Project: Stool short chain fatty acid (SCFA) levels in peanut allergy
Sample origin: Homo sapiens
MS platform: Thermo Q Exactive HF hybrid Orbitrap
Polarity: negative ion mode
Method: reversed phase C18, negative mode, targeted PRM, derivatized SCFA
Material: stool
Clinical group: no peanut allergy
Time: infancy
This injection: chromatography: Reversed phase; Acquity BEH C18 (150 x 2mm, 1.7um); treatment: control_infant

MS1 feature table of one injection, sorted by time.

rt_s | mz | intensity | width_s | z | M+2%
601 | 407.2254 | 5.2e3 | 2 | - | -
601 | 344.2294 | 3.1e4 | 3 | - | -
602 | 256.9394 | 9.1e3 | 11 | - | -
602 | 292.8708 | 5.5e3 | 9 | - | -
602 | 435.8946 | 5.1e3 | 21 | - | -
602 | 191.9302 | 5.0e3 | 2 | - | -
603 | 325.1484 | 5.7e3 | 4 | - | -
603 | 391.8974 | 5.0e3 | 14 | - | -
603 | 174.9969 | 2.0e4 | 5 | - | -
603 | 190.9484 | 1.9e4 | 5 | - | -
603 | 443.1691 | 1.5e4 | 3 | - | -
603 | 181.0162 | 9.7e3 | 6 | - | -
603 | 208.0361 | 7.3e3 | 4 | - | -
603 | 258.9363 | 6.7e3 | 11 | - | -
603 | 256.1021 | 6.0e3 | 4 | - | -
603 | 216.8536 | 5.3e3 | 13 | - | -
603 | 475.8604 | 5.8e3 | 56 | - | -
604 | 210.0961 | 3.4e4 | 4 | 1 | -
604 | 235.9910 | 1.2e4 | 5 | - | -
604 | 376.2017 | 1.6e4 | 3 | - | -
605 | 215.9300 | 2.1e4 | 3 | - | -
605 | 482.8780 | 6.9e3 | 43 | - | -
605 | 413.1840 | 5.1e3 | 2 | - | -
605 | 217.9280 | 2.5e4 | 3 | - | -
605 | 174.9977 | 1.3e4 | 1 | - | -
605 | 235.8615 | 1.3e4 | 11 | - | -
605 | 368.1145 | 6.6e3 | 2 | - | -
606 | 341.0953 | 9.1e3 | 2 | - | -
606 | 172.9820 | 5.7e3 | 23 | - | -
606 | 330.0849 | 2.8e4 | 3 | 1 | -
606 | 340.8241 | 2.6e4 | 5 | - | -
606 | 227.0421 | 1.6e4 | 3 | - | -
606 | 339.9115 | 7.5e3 | 11 | - | -
606 | 193.9263 | 6.1e3 | 32 | - | -
606 | 393.0809 | 7.0e3 | 2 | - | -
606 | 228.0625 | 5.8e3 | 3 | - | -
606 | 355.1590 | 5.5e3 | 4 | - | -
607 | 205.9355 | 3.4e4 | 2 | - | -
607 | 165.0428 | 2.2e4 | 4 | - | -
607 | 248.8908 | 5.3e3 | 3 | - | -
607 | 236.8575 | 5.0e3 | 2 | - | -
607 | 174.9142 | 2.0e4 | 11 | - | -
607 | 338.8261 | 1.4e4 | 6 | - | -
607 | 207.0772 | 6.8e3 | 3 | - | -
607 | 374.1686 | 5.6e3 | 2 | - | -
607 | 401.1876 | 5.4e3 | 2 | - | -
607 | 399.1721 | 5.1e3 | 2 | - | -
607 | 371.1495 | 1.9e4 | 3 | 1 | 48
607 | 342.8217 | 1.2e4 | 4 | - | -
608 | 190.9484 | 1.5e4 | 3 | - | -
608 | 403.1605 | 1.3e4 | 3 | - | -
608 | 361.9552 | 1.1e4 | 3 | - | -
608 | 363.9528 | 7.2e3 | 3 | - | -
608 | 398.1686 | 2.3e4 | 3 | - | -
608 | 169.0863 | 1.2e4 | 9 | - | -
608 | 482.2052 | 5.5e3 | 2 | - | -
608 | 358.8615 | 5.1e3 | 3 | - | -
608 | 174.9964 | 1.9e4 | 3 | - | -
608 | 367.1451 | 6.6e3 | 4 | - | -
609 | 171.9464 | 5.1e3 | 13 | - | -
609 | 410.8609 | 5.1e3 | 8 | - | -
609 | 364.8784 | 5.4e3 | 21 | - | -
610 | 196.9465 | 7.4e3 | 17 | - | -
610 | 413.1838 | 7.2e3 | 3 | - | -
610 | 199.8986 | 6.7e3 | 10 | - | -
610 | 165.0549 | 1.4e4 | 9 | - | -
610 | 379.8214 | 5.3e3 | 33 | - | -
610 | 205.9355 | 3.2e4 | 3 | - | -
610 | 174.9974 | 1.7e4 | 1 | - | -
610 | 301.0582 | 1.2e4 | 3 | - | -
610 | 389.8922 | 7.6e3 | 54 | - | -
610 | 236.1040 | 5.5e3 | 4 | - | -
610 | 309.8704 | 5.1e3 | 6 | - | -
611 | 317.1085 | 8.5e3 | 3 | - | -
611 | 341.1969 | 6.6e3 | 5 | - | -
611 | 232.9981 | 5.8e3 | 14 | - | -
611 | 314.0900 | 8.9e3 | 3 | - | -
611 | 443.0964 | 5.4e3 | 3 | - | -
611 | 301.9346 | 5.3e3 | 32 | - | -
611 | 256.1920 | 5.3e3 | 2 | - | -
611 | 445.8321 | 5.2e3 | 10 | - | -
611 | 453.9270 | 5.1e3 | 2 | - | -
611 | 171.0194 | 5.1e3 | 4 | - | -
611 | 392.1835 | 5.2e3 | 2 | - | -
612 | 205.9355 | 3.2e4 | 1 | - | -
612 | 322.1413 | 7.5e3 | 3 | - | -
612 | 205.0868 | 1.2e4 | 7 | - | -
612 | 180.9292 | 9.7e3 | 15 | - | -
613 | 322.9046 | 6.0e3 | 65 | - | -
613 | 441.8933 | 5.2e3 | 9 | - | -
613 | 339.9111 | 8.1e3 | 17 | - | -
613 | 269.0532 | 5.6e3 | 2 | - | -
613 | 207.0602 | 5.8e3 | 2 | - | -
614 | 166.0502 | 3.1e4 | 21 | - | -
615 | 376.1656 | 5.2e3 | 2 | - | -
615 | 374.1685 | 1.6e4 | 3 | - | -
615 | 300.9195 | 5.1e3 | 22 | - | -
615 | 401.1876 | 2.2e4 | 3 | 1 | -
615 | 324.8592 | 6.1e3 | 23 | - | -
616 | 161.0349 | 1.4e4 | 3 | - | -
616 | 406.1795 | 9.4e3 | 3 | - | -
616 | 432.0637 | 6.4e3 | 3 | - | -
616 | 336.1702 | 5.5e3 | 3 | - | -
616 | 385.8804 | 5.3e3 | 15 | - | -
616 | 371.1496 | 3.3e4 | 3 | 1 | 32
616 | 403.1605 | 2.5e4 | 3 | 1 | -
616 | 215.0097 | 1.7e4 | 3 | - | -
616 | 199.8989 | 7.6e3 | 7 | - | -
616 | 184.8953 | 5.2e3 | 4 | - | -
616 | 323.9008 | 5.0e3 | 2 | - | -
616 | 327.1640 | 7.4e3 | 20 | - | -
616 | 471.1479 | 5.0e3 | 2 | - | -
617 | 217.9626 | 1.1e4 | 3 | - | -
617 | 381.0886 | 8.9e3 | 3 | - | -
617 | 318.0926 | 2.8e4 | 3 | 1 | -
617 | 174.9980 | 8.2e3 | 1 | - | -
617 | 316.0772 | 5.7e3 | 2 | - | -
618 | 174.9142 | 2.0e4 | 15 | - | -
618 | 235.8615 | 1.3e4 | 15 | - | -
618 | 305.0823 | 2.8e4 | 4 | 1 | -
618 | 370.1639 | 1.7e4 | 3 | - | -
618 | 209.8335 | 5.2e3 | 20 | - | -
618 | 315.0740 | 2.7e4 | 3 | - | -
618 | 367.1450 | 8.4e3 | 3 | - | -
618 | 378.0697 | 6.9e3 | 3 | - | -
619 | 185.0062 | 5.2e3 | 23 | - | -
619 | 323.1154 | 1.9e4 | 3 | 1 | -
619 | 241.1446 | 6.4e3 | 9 | - | -
619 | 369.1210 | 5.8e3 | 2 | - | -
619 | 222.8858 | 6.0e3 | 22 | - | -
619 | 174.9157 | 6.6e3 | 2 | - | -
619 | 207.9837 | 5.0e3 | 8 | - | -
621 | 199.8980 | 5.8e3 | 6 | - | -
621 | 408.1684 | 2.5e4 | 3 | 1 | -
621 | 411.1873 | 1.4e4 | 4 | 1 | -
621 | 386.1729 | 1.2e4 | 3 | - | -
621 | 174.9979 | 9.2e3 | 1 | - | -
621 | 219.9311 | 5.7e3 | 37 | - | -
621 | 329.2338 | 1.1e4 | 3 | - | -
622 | 205.9356 | 3.1e4 | 2 | - | -
622 | 210.9300 | 5.2e3 | 3 | - | -
622 | 215.0512 | 2.3e4 | 7 | - | -
622 | 327.2181 | 1.2e4 | 3 | - | -
622 | 323.9386 | 5.4e3 | 26 | - | -
622 | 173.1178 | 1.5e4 | 5 | - | -
623 | 362.1265 | 1.3e4 | 3 | - | -
623 | 261.1892 | 7.3e3 | 3 | - | -
623 | 355.8557 | 5.6e3 | 6 | - | -
623 | 425.1224 | 1.3e4 | 3 | - | -
623 | 408.1320 | 1.8e4 | 3 | - | -
623 | 174.9155 | 1.1e4 | 5 | - | -
623 | 249.9193 | 5.5e3 | 30 | - | -
624 | 379.0804 | 1.2e4 | 3 | - | -
624 | 217.1444 | 9.8e3 | 5 | - | -
624 | 250.0471 | 5.3e3 | 2 | - | -
624 | 199.1336 | 7.5e3 | 10 | - | -
624 | 293.1797 | 5.6e3 | 4 | - | -
624 | 187.9339 | 5.5e3 | 60 | - | -
624 | 180.9306 | 5.2e3 | 5 | - | -
624 | 280.9385 | 6.6e3 | 11 | - | -
624 | 290.9495 | 6.1e3 | 20 | - | -
625 | 196.9465 | 7.3e3 | 8 | - | -
625 | 421.1721 | 5.3e3 | 2 | - | -
625 | 235.9903 | 1.3e4 | 22 | - | -
625 | 243.0109 | 5.7e3 | 61 | - | -
625 | 366.8878 | 5.2e3 | 5 | - | -
626 | 420.1685 | 2.0e4 | 2 | - | -
626 | 205.0116 | 5.4e3 | 5 | - | -
626 | 199.8990 | 7.3e3 | 7 | - | -
627 | 171.9464 | 5.6e3 | 13 | - | -
627 | 327.2181 | 1.3e4 | 3 | - | -
627 | 174.9964 | 2.1e4 | 10 | - | -
627 | 209.9211 | 6.9e3 | 46 | - | -
627 | 339.9113 | 8.1e3 | 12 | - | -
627 | 397.1167 | 6.8e3 | 3 | - | -
627 | 411.8553 | 5.2e3 | 28 | - | -
628 | 471.2428 | 1.5e4 | 3 | - | -
628 | 447.1276 | 1.3e4 | 3 | - | -
628 | 327.8972 | 5.2e3 | 11 | - | -
628 | 235.8609 | 1.2e4 | 3 | - | -
628 | 221.0817 | 9.7e3 | 4 | - | -
628 | 174.9980 | 7.7e3 | 1 | - | -
628 | 196.9462 | 5.3e3 | 2 | - | -
628 | 215.0096 | 1.9e4 | 3 | - | -
629 | 329.0896 | 6.9e3 | 4 | - | -
630 | 196.9462 | 6.3e3 | 1 | - | -
630 | 325.1484 | 1.0e4 | 9 | - | -
630 | 366.9312 | 6.9e3 | 51 | - | -
631 | 215.0097 | 1.8e4 | 3 | - | -
631 | 174.9143 | 1.8e4 | 3 | - | -
631 | 235.8632 | 1.1e4 | 3 | - | -
631 | 180.9295 | 8.2e3 | 4 | - | -
632 | 301.9346 | 5.9e3 | 8 | - | -
632 | 363.8763 | 5.3e3 | 40 | - | -
632 | 219.9311 | 5.2e3 | 1 | - | -
632 | 466.8746 | 5.2e3 | 20 | - | -
632 | 261.1891 | 6.0e3 | 3 | - | -
633 | 313.1484 | 1.0e4 | 4 | - | -
633 | 257.8194 | 5.1e3 | 6 | - | -
634 | 205.0115 | 5.0e3 | 6 | - | -
